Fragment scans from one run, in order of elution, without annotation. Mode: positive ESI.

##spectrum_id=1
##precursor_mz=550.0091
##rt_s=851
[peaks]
526.9926:999
115.9581:501
527.4966:302
527.9852:202
229.9216:116
536.9974:112
526.5067:110
321.9367:95
538.5092:93
487.8313:83
453.9419:81
528.4875:77
519.4952:76
248.9133:74
539.4951:70
454.9331:69
238.9549:64
531.4999:60

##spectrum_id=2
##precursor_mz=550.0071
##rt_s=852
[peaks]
526.9929:999
527.4943:400
115.9596:209
527.9916:163
133.9677:115
526.4929:99
538.5005:90
536.9891:84
537.4952:84
247.9326:81
529.0007:77
519.5203:75
525.9969:74
539.4933:70
246.9151:64
453.9443:56
250.9080:50
494.2964:49

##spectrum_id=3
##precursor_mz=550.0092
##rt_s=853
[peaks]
526.9904:999
527.4922:218
525.9949:158
133.9670:124
115.9582:116
528.0213:113
538.0016:112
527.9936:94
528.9884:93
470.9884:75
433.9538:72
537.4995:69
538.4313:65
113.9605:62
375.9915:60
510.4371:59
310.8344:57
320.9232:57

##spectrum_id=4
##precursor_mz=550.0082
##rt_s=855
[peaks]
526.9927:999
115.9599:358
528.0009:221
527.4881:212
528.9857:165
538.5006:125
536.9988:117
539.5081:89
528.4936:86
510.4964:76
321.9333:72
248.9138:70
424.9828:67
471.0839:65
518.4781:64
216.9126:62
247.9245:62
531.7449:59

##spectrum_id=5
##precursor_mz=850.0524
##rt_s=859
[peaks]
807.9980:999
850.0436:317
808.9800:141
675.9780:120
563.9624:100
809.0311:78
543.9636:61
586.6788:61
471.9607:52
431.9371:48
539.7161:46
579.8344:45
723.8212:45
655.9857:42
361.7199:40
144.0285:38
604.0901:38
648.7734:38

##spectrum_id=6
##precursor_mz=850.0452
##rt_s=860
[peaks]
807.9984:999
850.0403:274
675.9907:114
808.9986:81
675.9607:68
563.9692:66
685.8172:63
431.9472:53
236.9591:44
319.9391:44
549.7222:44
559.6890:42
808.0773:41
731.7021:40
488.2027:39
155.9814:36
355.0045:35
676.3975:35

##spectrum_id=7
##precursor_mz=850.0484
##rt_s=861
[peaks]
808.0002:999
850.0459:436
675.9777:151
809.0027:147
807.8940:68
668.8171:59
665.5779:57
201.7649:52
227.9330:49
531.5148:49
760.2379:44
137.9892:43
328.9359:43
359.9449:43
639.7260:43
140.0675:41
592.6584:40
643.7943:40

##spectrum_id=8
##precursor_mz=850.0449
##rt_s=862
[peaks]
808.0058:999
850.0499:346
808.9986:307
543.9496:82
451.9532:80
440.9916:78
675.9725:72
798.5967:72
669.8660:70
713.7907:70
326.9056:65
416.9396:65
459.8722:65
246.9295:61
299.9092:61
712.9891:61
324.9479:57
243.9439:55

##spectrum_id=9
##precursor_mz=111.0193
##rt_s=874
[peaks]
87.0023:999
77.9977:717
97.0082:476
96.0081:398
79.0015:288
88.0239:204
111.0190:199
109.0186:188
100.0279:167
82.9975:146
83.9955:141
99.0086:131
98.0067:115
79.0163:99

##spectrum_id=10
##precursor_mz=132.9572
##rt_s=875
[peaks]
132.9559:999
86.0957:848
121.9950:107
121.9607:99
112.9351:84
113.9580:84
97.0576:81
90.9450:70

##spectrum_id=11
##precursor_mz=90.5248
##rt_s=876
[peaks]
87.0035:999
90.5231:123
77.0143:96

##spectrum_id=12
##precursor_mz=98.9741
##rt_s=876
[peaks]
98.9748:999
87.0029:170
82.8730:45

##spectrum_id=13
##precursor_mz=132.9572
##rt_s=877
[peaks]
132.9572:999
86.0955:310
90.9498:173
124.9918:117
114.0893:100
97.9879:73
74.9396:67
128.9683:67
100.9399:63
113.9625:63
90.9065:47

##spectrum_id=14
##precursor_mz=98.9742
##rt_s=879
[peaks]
98.9745:999
98.5111:113
98.9518:29
97.9667:22

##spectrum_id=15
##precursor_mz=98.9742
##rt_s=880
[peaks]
98.9738:999
87.0069:150
78.0002:119

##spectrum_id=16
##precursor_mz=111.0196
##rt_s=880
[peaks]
87.0024:999
90.0058:283
100.0118:274
96.0054:221
87.0217:195
88.0019:186
98.9731:186

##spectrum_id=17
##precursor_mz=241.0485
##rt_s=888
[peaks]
158.9941:999
98.9728:714
140.0001:609
177.0052:462
218.0332:396
200.0203:297
176.0222:222
158.0055:186
200.9708:174
134.9985:129
157.9785:126
187.0352:126
195.0124:123
129.9573:90
129.0696:87
193.9269:87
193.9422:87
159.9429:84

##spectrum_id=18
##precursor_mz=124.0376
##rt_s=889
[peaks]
124.0389:999
78.0331:35

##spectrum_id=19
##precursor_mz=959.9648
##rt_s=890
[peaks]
959.9644:999
957.9896:199
922.0156:106
498.5053:87
903.7645:71
335.8975:65
83.0196:60
804.0552:58
301.9506:52
797.9894:48
677.9637:45
726.6697:45
871.8224:45
925.3953:45
957.5082:45
408.9411:43
769.9849:41
775.6504:39

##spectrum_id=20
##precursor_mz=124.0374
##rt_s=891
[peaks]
124.0370:999
79.0537:60
76.1004:46
113.9651:36
84.9570:34

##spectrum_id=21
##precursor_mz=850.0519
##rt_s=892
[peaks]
808.0009:999
850.0421:387
808.9979:246
675.9833:146
655.9809:69
451.9474:57
677.0276:52
436.9535:51
564.9464:51
246.9299:50
439.9915:45
563.9619:44
789.8317:44
431.9455:42
185.9484:41
319.9272:41
658.7958:41
661.8048:41

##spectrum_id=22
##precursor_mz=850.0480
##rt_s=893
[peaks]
808.0017:999
850.0488:443
808.9993:188
431.9518:103
245.9444:96
319.9257:72
360.9415:68
538.6415:61
655.9819:61
675.9655:61
136.0167:59
237.9595:55
302.9143:55
635.7773:55
777.5367:52
808.7595:52
361.9501:50
386.2164:50

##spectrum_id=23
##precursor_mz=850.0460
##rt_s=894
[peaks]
807.9961:999
850.0493:405
809.0172:145
471.9592:99
563.9547:88
175.9877:83
583.9648:83
684.7982:67
732.3147:62
705.7287:58
702.5201:55
676.9971:50
810.2313:49
676.0035:47
234.9671:45
657.7393:45
460.9871:44
543.9985:44

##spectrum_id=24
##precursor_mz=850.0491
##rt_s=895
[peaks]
807.9974:999
850.0551:413
675.9850:198
808.9830:109
809.9955:93
563.9739:67
297.9306:58
175.9907:49
228.9125:49
317.9311:49
468.2104:49
691.7844:49
332.8355:47
388.9884:44
419.9872:44
439.9347:44
635.9617:44
798.5402:44

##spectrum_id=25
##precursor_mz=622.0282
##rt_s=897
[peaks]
254.9233:999
245.9391:933
331.9579:933
167.9447:866
492.3659:755
244.9194:733
287.9456:733
325.8040:710
501.0018:688
289.9405:666
393.9508:666
204.0470:599
272.9275:577
351.9599:577
168.9247:555
560.9171:555
477.9861:533
225.9656:511

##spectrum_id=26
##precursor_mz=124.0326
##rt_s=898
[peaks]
124.0365:999
80.0494:137
96.0441:118
83.0543:91
116.9691:71
79.0412:69
79.0504:60
84.9583:60
106.0242:58
97.0477:49
78.0329:36

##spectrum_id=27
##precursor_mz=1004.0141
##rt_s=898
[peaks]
943.9930:999
945.0002:269
945.9700:138
524.1768:134
923.0009:122
291.1698:111
84.9094:103
656.5297:91
662.6150:91
939.6275:83
646.5654:79
651.3248:79
367.8452:75
669.9860:75
853.8310:75
990.2022:75
545.9676:71
567.8333:67

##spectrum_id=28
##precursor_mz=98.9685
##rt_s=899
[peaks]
87.0027:999
96.0105:606

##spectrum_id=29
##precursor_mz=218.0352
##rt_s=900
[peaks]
98.9746:999
155.9726:692
132.9564:473
173.9841:372
150.9692:233
192.9764:194
142.9523:165
111.9817:124
116.9849:124
176.9991:111
129.9901:96
174.9660:93
195.0179:85
172.9891:83
134.9924:80
177.0200:80
81.0649:70
149.9621:70

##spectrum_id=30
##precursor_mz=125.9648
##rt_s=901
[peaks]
124.0399:999
84.9585:309
78.0297:139
80.0477:132
81.0536:97
85.9624:97
84.0149:93
116.9707:90
102.9686:77
110.9738:77
97.9868:61
119.0044:61
79.0371:55
108.9498:52
100.9890:42

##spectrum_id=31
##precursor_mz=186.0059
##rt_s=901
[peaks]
98.9746:999
84.9586:319
163.0177:268
116.9847:198
142.0333:135
100.9894:118
140.0004:118
129.9671:86
124.0236:84
126.9699:76
102.9686:72
103.0006:65
129.0193:63
139.0162:63
165.0079:61
85.0264:55
123.0000:55
144.0190:53

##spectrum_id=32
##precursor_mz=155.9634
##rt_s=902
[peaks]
132.9568:999
142.9534:559
150.9684:521
111.9837:302
90.9464:228
100.9414:187
129.9970:129
130.9614:117
116.9865:81
133.9614:63
148.9715:61
151.9692:61
134.9630:47
124.9679:46
131.9947:46
142.9852:42
107.9972:41
140.9647:41

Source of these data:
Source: Mus musculus
Instrument: Bruker impact HD (Q-TOF)
Time: embryonic day 15.5
Project: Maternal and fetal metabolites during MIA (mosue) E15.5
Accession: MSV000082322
